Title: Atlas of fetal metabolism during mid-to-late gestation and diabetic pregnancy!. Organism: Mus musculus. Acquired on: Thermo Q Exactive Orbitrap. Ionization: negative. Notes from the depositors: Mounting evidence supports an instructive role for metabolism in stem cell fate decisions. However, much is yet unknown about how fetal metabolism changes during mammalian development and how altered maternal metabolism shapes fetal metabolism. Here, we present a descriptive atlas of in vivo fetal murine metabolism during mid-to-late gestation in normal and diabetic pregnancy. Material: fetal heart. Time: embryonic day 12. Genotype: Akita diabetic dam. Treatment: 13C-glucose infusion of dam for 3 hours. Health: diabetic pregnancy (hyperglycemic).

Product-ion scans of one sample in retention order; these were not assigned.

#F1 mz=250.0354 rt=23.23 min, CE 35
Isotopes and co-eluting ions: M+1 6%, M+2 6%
166.0528 : 100 / 79.9556 : 4 / 166.0324 : 2 / 206.0462 : 2 / 214.9245 : 1 / 137.0225 : 1 / 60.9214 : 1 / 125.8994 : 1

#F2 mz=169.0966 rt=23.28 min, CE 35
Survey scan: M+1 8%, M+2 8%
169.0965 : 100 / 71.0123 : 10 / 142.1220 : 6 / 125.0959 : 5 / 97.9238 : 3 / 120.1577 : 3 / 116.0791 : 3

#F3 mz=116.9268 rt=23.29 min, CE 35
60.9916 : 100 / 116.9261 : 71 / 73.0280 : 65 / 72.9682 : 39 / 99.9243 : 23

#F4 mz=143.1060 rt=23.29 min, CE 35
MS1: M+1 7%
143.1061 : 100 / 99.0432 : 17 / 78.9983 : 10 / 99.9239 : 6 / 102.8599 : 5 / 103.0862 : 4 / 55.0823 : 3

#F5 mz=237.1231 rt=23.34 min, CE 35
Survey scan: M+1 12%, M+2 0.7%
237.1232 : 100 / 166.0526 : 26 / 193.1331 : 16 / 191.1175 : 1 / 120.0232 : 1 / 111.9966 : 1 / 134.8869 : 1 / 163.9615 : 1 /
103.9584 : 1 / 56.9194 : 1

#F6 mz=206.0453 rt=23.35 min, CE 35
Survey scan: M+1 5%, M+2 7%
166.0527 : 100 / 79.9558 : 5 / 188.9384 : 1 / 200.7766 : 1 / 147.8238 : 1 / 83.9894 : 1

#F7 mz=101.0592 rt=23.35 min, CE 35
56.9943 : 100 / 101.0591 : 77 / 60.9916 : 59 / 61.9867 : 7 / 99.0412 : 4 / 73.0279 : 3 / 84.9837 : 2 / 70.0942 : 1 /
60.9092 : 1

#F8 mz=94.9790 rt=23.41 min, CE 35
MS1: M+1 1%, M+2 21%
76.9684 : 100 / 94.9790 : 78 / 77.9682 : 1 / 76.9479 : 1

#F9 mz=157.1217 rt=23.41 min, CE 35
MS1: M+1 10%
157.1219 : 100 / 113.0592 : 8 / 90.9697 : 7 / 78.9209 : 2 / 102.8721 : 2 / 52.8963 : 2

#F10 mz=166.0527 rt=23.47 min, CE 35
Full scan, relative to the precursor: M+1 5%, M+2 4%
166.0527 : 100 / 79.9557 : 37 / 68.9942 : 5 / 80.9635 : 3 / 122.9659 : 1 / 140.9762 : 1

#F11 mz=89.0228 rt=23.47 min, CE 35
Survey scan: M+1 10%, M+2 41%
89.0228 : 100 / 59.0122 : 4 / 73.0100 : 4 / 68.9573 : 3 / 66.9743 : 3

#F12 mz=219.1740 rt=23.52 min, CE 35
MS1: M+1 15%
219.1743 : 100 / 133.0641 : 1

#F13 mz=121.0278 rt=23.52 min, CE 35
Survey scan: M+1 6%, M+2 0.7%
121.0279 : 100 / 94.9914 : 33 / 93.0330 : 12

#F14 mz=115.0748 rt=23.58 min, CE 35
71.0123 : 100 / 115.0749 : 67 / 71.0486 : 12 / 68.9941 : 9 / 59.0124 : 5

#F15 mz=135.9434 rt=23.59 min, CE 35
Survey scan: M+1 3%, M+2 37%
109.9404 : 100 / 135.9434 : 71 / 109.9098 : 2 / 109.9676 : 1 / 109.9746 : 1

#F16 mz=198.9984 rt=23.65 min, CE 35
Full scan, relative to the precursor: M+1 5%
128.9951 : 100 / 68.9941 : 29 / 58.9923 : 22 / 146.9859 : 12 / 130.9904 : 2 / 129.1007 : 2 / 129.0354 : 2 / 114.8642 : 2 /
129.0152 : 2 / 186.0500 : 2

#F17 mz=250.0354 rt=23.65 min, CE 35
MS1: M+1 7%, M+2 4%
166.0527 : 100 / 79.9560 : 2 / 137.0235 : 2 / 166.0318 : 2 / 198.7768 : 2 / 85.9809 : 1 / 50.9983 : 1

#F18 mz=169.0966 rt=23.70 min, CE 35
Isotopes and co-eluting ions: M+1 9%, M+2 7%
169.0965 : 100 / 71.0122 : 10 / 125.0955 : 5 / 142.1222 : 4 / 140.0695 : 3 / 106.9374 : 3

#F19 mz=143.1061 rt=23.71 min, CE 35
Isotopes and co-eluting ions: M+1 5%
143.1060 : 100 / 99.0435 : 17 / 78.9984 : 13 / 62.9302 : 5 / 65.9431 : 5

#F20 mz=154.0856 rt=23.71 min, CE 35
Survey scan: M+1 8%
154.0858 : 100 / 127.0750 : 10 / 107.4338 : 7 / 54.5866 : 6 / 101.4295 : 6 / 129.0220 : 6

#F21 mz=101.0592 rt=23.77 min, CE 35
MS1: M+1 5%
101.0591 : 100 / 56.9943 : 92 / 60.9916 : 60 / 99.0410 : 6 / 73.0279 : 4 / 61.9868 : 4 / 61.9947 : 2 / 87.9721 : 2

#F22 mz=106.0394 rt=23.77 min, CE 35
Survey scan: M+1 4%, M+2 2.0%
106.0394 : 100 / 65.0131 : 28 / 63.9608 : 19 / 64.0175 : 15 / 75.0854 : 12

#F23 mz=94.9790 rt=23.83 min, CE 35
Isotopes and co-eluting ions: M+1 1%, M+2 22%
76.9684 : 100 / 94.9789 : 78

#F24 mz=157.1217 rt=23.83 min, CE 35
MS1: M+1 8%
157.1218 : 100 / 113.0591 : 13 / 134.9717 : 3 / 90.9696 : 3 / 113.0956 : 3 / 123.9508 : 3 / 105.0465 : 3 / 70.9811 : 2

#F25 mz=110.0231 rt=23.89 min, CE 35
55.9946 : 100 / 91.9993 : 97 / 80.0574 : 77 / 51.0758 : 68

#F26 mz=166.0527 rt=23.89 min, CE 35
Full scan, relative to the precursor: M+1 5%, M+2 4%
166.0527 : 100 / 79.9557 : 35 / 68.9942 : 5 / 80.9635 : 3 / 122.9659 : 1 / 140.9765 : 1

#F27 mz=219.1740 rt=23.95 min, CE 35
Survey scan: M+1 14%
219.1742 : 100 / 219.2099 : 1 / 219.0888 : 1 / 219.1143 : 1

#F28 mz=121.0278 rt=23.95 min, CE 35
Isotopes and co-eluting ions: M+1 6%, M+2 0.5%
121.0278 : 100 / 94.9914 : 18 / 93.0330 : 14 / 51.9753 : 2

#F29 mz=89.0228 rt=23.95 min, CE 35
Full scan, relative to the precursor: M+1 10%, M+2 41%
89.0228 : 100 / 73.0097 : 6

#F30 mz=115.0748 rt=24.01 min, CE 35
71.0123 : 100 / 115.0749 : 58 / 71.0487 : 15 / 68.9942 : 12 / 57.9375 : 4

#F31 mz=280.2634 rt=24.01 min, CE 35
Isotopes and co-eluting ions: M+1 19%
280.2627 : 100 / 58.0282 : 80 / 255.3131 : 14 / 125.1628 : 14

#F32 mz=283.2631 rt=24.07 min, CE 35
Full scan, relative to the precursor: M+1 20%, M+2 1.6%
283.2630 : 100 / 166.0532 : 1

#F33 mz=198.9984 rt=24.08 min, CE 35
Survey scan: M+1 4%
128.9951 : 100 / 68.9942 : 25 / 58.9923 : 22 / 146.9859 : 14 / 130.9915 : 3 / 180.9426 : 3 / 152.1771 : 2 / 149.8444 : 2 /
128.9569 : 2

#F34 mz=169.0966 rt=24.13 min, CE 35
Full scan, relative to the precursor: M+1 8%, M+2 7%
169.0965 : 100 / 71.0121 : 6 / 125.0956 : 6 / 81.9515 : 3 / 105.9700 : 2

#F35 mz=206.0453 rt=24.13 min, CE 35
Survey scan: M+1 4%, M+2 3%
166.0526 : 100 / 79.9557 : 7 / 166.0733 : 2 / 166.1108 : 2 / 116.8625 : 1 / 80.9566 : 1

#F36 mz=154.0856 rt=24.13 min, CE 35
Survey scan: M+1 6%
154.0858 : 100 / 142.9822 : 5 / 139.6642 : 5 / 83.2309 : 5 / 127.8348 : 5 / 50.6666 : 5 / 60.3940 : 4

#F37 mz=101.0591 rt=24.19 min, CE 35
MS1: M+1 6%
56.9943 : 100 / 101.0591 : 99 / 60.9916 : 61 / 99.0411 : 4 / 61.9868 : 3 / 58.0282 : 2 / 62.0263 : 2 / 87.0288 : 2 /
67.0816 : 2

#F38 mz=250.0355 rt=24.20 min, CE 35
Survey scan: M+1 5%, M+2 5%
166.0528 : 100 / 79.9558 : 3 / 166.1126 : 2 / 145.8249 : 1 / 105.9231 : 1

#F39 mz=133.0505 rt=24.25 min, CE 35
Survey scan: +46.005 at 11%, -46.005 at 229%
133.0504 : 100 / 68.9943 : 9

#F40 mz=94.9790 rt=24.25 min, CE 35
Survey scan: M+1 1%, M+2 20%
76.9684 : 100 / 94.9789 : 79

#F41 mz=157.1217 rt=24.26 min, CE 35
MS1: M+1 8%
157.1218 : 100 / 113.0594 : 11 / 90.9699 : 2

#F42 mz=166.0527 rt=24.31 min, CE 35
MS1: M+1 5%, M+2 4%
166.0527 : 100 / 79.9557 : 36 / 68.9942 : 5 / 80.9635 : 3 / 122.9660 : 1 / 60.9916 : 1

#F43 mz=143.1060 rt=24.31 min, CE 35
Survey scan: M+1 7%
143.1060 : 100 / 99.0437 : 23 / 78.9984 : 6

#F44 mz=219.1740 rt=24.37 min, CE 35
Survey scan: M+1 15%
219.1743 : 100 / 133.0644 : 1

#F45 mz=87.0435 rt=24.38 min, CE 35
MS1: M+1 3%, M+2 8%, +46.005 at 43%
87.0436 : 100 / 63.8100 : 3 / 56.3077 : 3 / 51.2161 : 3 / 75.3428 : 3

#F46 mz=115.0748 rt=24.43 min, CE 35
71.0122 : 100 / 115.0749 : 66 / 71.0486 : 12 / 68.9941 : 11 / 59.0123 : 5 / 75.8855 : 5

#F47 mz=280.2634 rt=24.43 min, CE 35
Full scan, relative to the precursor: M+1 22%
280.2627 : 100 / 58.0283 : 97 / 270.8546 : 17 / 220.8637 : 16

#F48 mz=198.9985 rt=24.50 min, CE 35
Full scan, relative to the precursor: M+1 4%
128.9952 : 100 / 68.9942 : 27 / 58.9924 : 23 / 146.9859 : 17 / 155.1065 : 2 / 181.1335 : 2 / 180.9424 : 2 / 129.0327 : 2 /
181.0854 : 2 / 83.9881 : 1

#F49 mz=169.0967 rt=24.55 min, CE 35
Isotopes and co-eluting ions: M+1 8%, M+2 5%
169.0966 : 100 / 71.0122 : 8 / 125.0955 : 4 / 140.0697 : 3 / 153.0899 : 3 / 68.0127 : 2 / 66.0331 : 2

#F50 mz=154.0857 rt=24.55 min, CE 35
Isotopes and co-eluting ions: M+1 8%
154.0859 : 100 / 127.0758 : 8 / 127.0256 : 8 / 112.8624 : 7 / 110.0599 : 6 / 82.8733 : 5

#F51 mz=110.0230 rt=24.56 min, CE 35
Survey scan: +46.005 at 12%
90.2339 : 100 / 91.4199 : 90 / 76.0433 : 85 / 100.0635 : 81 / 71.9311 : 81 / 56.0931 : 72

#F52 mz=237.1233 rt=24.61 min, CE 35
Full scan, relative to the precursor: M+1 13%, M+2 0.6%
237.1232 : 100 / 166.0527 : 33 / 193.1329 : 14 / 137.0707 : 1 / 191.1173 : 1 / 164.0275 : 1 / 97.0533 : 1 / 51.9990 : 1 /
66.0889 : 1 / 64.0456 : 1

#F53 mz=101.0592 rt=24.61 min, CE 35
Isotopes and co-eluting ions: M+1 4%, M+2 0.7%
101.0591 : 100 / 56.9943 : 94 / 60.9916 : 55 / 99.0410 : 5 / 61.9869 : 5 / 73.0279 : 4 / 92.0218 : 2 / 79.9388 : 2

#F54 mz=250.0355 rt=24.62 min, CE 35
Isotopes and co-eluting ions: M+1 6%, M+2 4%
166.0527 : 100 / 79.9557 : 3 / 137.0222 : 2 / 101.8699 : 1 / 174.8380 : 1 / 122.9725 : 1

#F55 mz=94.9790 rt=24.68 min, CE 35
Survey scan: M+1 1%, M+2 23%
76.9684 : 100 / 94.9790 : 75

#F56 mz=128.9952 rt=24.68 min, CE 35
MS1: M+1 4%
128.9952 : 100 / 58.9923 : 78 / 68.9942 : 68 / 85.0279 : 11 / 85.0645 : 4 / 56.0308 : 3 / 57.0334 : 3 / 73.0280 : 3

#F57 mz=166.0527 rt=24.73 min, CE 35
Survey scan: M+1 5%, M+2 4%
166.0527 : 100 / 79.9557 : 37 / 68.9942 : 5 / 80.9635 : 3 / 122.9661 : 1

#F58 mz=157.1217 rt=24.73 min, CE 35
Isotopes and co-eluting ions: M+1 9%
157.1218 : 100 / 113.0593 : 13 / 90.9698 : 3 / 95.0488 : 2 / 65.9510 : 2

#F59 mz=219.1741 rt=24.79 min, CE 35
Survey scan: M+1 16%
219.1742 : 100 / 219.1137 : 1 / 219.2637 : 1 / 219.2186 : 1 / 219.1967 : 1 / 219.0955 : 1

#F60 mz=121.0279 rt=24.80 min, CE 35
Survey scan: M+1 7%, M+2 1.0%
121.0278 : 100 / 93.0329 : 11 / 94.9913 : 9 / 51.9390 : 3 / 86.9572 : 3 / 63.0533 : 2
